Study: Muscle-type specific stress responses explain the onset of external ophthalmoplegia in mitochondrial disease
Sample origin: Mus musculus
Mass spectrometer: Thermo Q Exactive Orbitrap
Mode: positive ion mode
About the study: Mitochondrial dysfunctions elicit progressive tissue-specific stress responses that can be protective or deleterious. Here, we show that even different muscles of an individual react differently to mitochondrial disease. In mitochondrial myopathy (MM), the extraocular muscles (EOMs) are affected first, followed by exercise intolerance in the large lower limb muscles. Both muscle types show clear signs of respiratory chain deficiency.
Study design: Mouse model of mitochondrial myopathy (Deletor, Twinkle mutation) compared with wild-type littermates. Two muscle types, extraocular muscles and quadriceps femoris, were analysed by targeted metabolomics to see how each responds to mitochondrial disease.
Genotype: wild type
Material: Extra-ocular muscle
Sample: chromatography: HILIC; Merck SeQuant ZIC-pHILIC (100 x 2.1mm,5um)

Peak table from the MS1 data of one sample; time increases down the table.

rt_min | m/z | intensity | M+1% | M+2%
11.65 | 172.133 | 1.2e5 | - | -
11.67 | 230.042 | 3.6e5 | - | -
11.67 | 158.145 | 3.3e5 | - | -
11.67 | 329.149 | 9.9e4 | - | -
11.69 | 241.049 | 8.8e5 | - | -
11.69 | 452.117 | 3.6e5 | - | -
11.69 | 387.010 | 3.2e5 | - | -
11.69 | 183.102 | 2.1e5 | - | -
11.69 | 212.105 | 2.0e5 | - | -
11.69 | 466.108 | 1.7e5 | - | -
11.69 | 87.262 | 1.7e5 | - | -
11.71 | 691.170 | 1.4e6 | 25 | 7
11.71 | 394.112 | 7.5e5 | 22 | -
11.71 | 233.067 | 6.5e5 | 12 | -
11.71 | 504.123 | 2.4e5 | - | -
11.71 | 366.080 | 2.4e5 | - | -
11.71 | 573.142 | 1.8e5 | - | -
11.71 | 560.142 | 1.5e5 | - | -
11.71 | 160.062 | 1.3e5 | - | -
11.71 | 589.095 | 1.1e5 | - | -
11.71 | 239.149 | 1.0e5 | - | -
11.73 | 579.073 | 1.8e6 | - | -
11.73 | 97.028 | 1.3e6 | - | -
11.73 | 138.043 | 6.7e5 | - | -
11.73 | 427.031 | 2.9e5 | - | -
11.73 | 77.454 | 2.7e5 | - | -
11.73 | 115.039 | 2.1e5 | - | -
11.73 | 119.035 | 1.9e5 | - | -
11.73 | 143.107 | 1.2e5 | - | -
11.73 | 178.072 | 1.1e5 | - | -
11.73 | 77.453 | 9.5e4 | - | -
11.75 | 371.036 | 7.6e5 | - | -
11.75 | 98.984 | 5.4e5 | - | -
11.75 | 137.042 | 5.3e5 | - | -
11.75 | 137.039 | 1.7e5 | - | -
11.75 | 233.042 | 1.4e5 | - | -
11.75 | 170.117 | 1.0e5 | - | -
11.75 | 578.088 | 9.6e4 | - | -
11.77 | 258.110 | 1.7e6 | - | -
11.77 | 142.026 | 1.7e6 | - | -
11.77 | 162.112 | 1.1e6 | - | -
11.77 | 133.074 | 6.0e5 | - | -
11.77 | 204.123 | 5.1e5 | - | -
11.77 | 133.049 | 2.1e5 | - | -
11.77 | 474.069 | 1.6e5 | - | -
11.79 | 232.129 | 1.6e6 | 11 | -
11.79 | 248.053 | 9.7e5 | - | -
11.79 | 58.065 | 6.4e5 | - | -
11.79 | 75.100 | 3.4e5 | - | -
11.79 | 580.077 | 2.9e5 | - | -
11.79 | 412.050 | 2.2e5 | - | -
11.79 | 221.077 | 1.6e5 | - | -
11.79 | 198.076 | 1.4e5 | - | -
11.79 | 56.496 | 9.8e4 | - | -
11.81 | 338.076 | 7.0e5 | - | -
11.81 | 158.147 | 5.7e5 | - | -
11.81 | 247.129 | 4.2e5 | - | -
11.81 | 260.135 | 2.9e5 | - | -
11.81 | 215.103 | 1.4e5 | - | -
11.81 | 123.117 | 1.2e5 | - | -
11.81 | 146.027 | 1.2e5 | - | -
11.83 | 159.151 | 2.9e5 | - | -
11.83 | 484.142 | 2.0e5 | - | -
11.83 | 85.065 | 1.6e5 | - | -
11.83 | 261.119 | 1.5e5 | - | -
11.83 | 158.208 | 1.2e5 | - | -
11.83 | 158.118 | 9.8e4 | - | -
11.85 | 490.073 | 2.2e6 | 12 | -
11.87 | 114.066 | 2.2e6 | - | -
11.87 | 399.144 | 7.7e5 | 21 | -
11.87 | 58.065 | 6.9e5 | - | -
11.87 | 172.072 | 1.7e5 | - | -
11.87 | 160.097 | 1.0e5 | - | -
11.87 | 461.045 | 9.9e4 | - | -
11.88 | 324.059 | 9.8e5 | 11 | -
11.88 | 110.071 | 6.1e5 | - | -
11.88 | 372.045 | 4.5e5 | - | -
11.88 | 278.125 | 1.9e5 | - | -
11.88 | 118.090 | 1.6e5 | - | -
11.88 | 212.105 | 1.6e5 | - | -
11.88 | 254.042 | 1.3e5 | - | -
11.88 | 631.091 | 1.2e5 | - | -
11.88 | 182.190 | 1.0e5 | - | -
11.90 | 106.086 | 1.2e6 | - | -
11.90 | 213.016 | 1.2e6 | 5 | -
11.90 | 138.066 | 7.7e5 | - | -
11.90 | 61.040 | 6.5e5 | - | -
11.90 | 283.045 | 3.7e5 | - | -
11.90 | 140.143 | 2.6e5 | - | -
11.90 | 290.146 | 2.0e5 | - | -
11.90 | 253.008 | 2.0e5 | - | -
11.90 | 212.085 | 1.7e5 | - | -
11.90 | 125.038 | 1.3e5 | - | -
11.90 | 262.140 | 1.2e5 | - | -
11.90 | 167.107 | 1.1e5 | - | -
11.90 | 197.154 | 1.1e5 | - | -
11.90 | 200.067 | 9.8e4 | - | -
11.92 | 59.061 | 2.0e6 | 5 | -
11.92 | 158.149 | 8.1e5 | - | -
11.92 | 159.151 | 3.1e5 | - | -
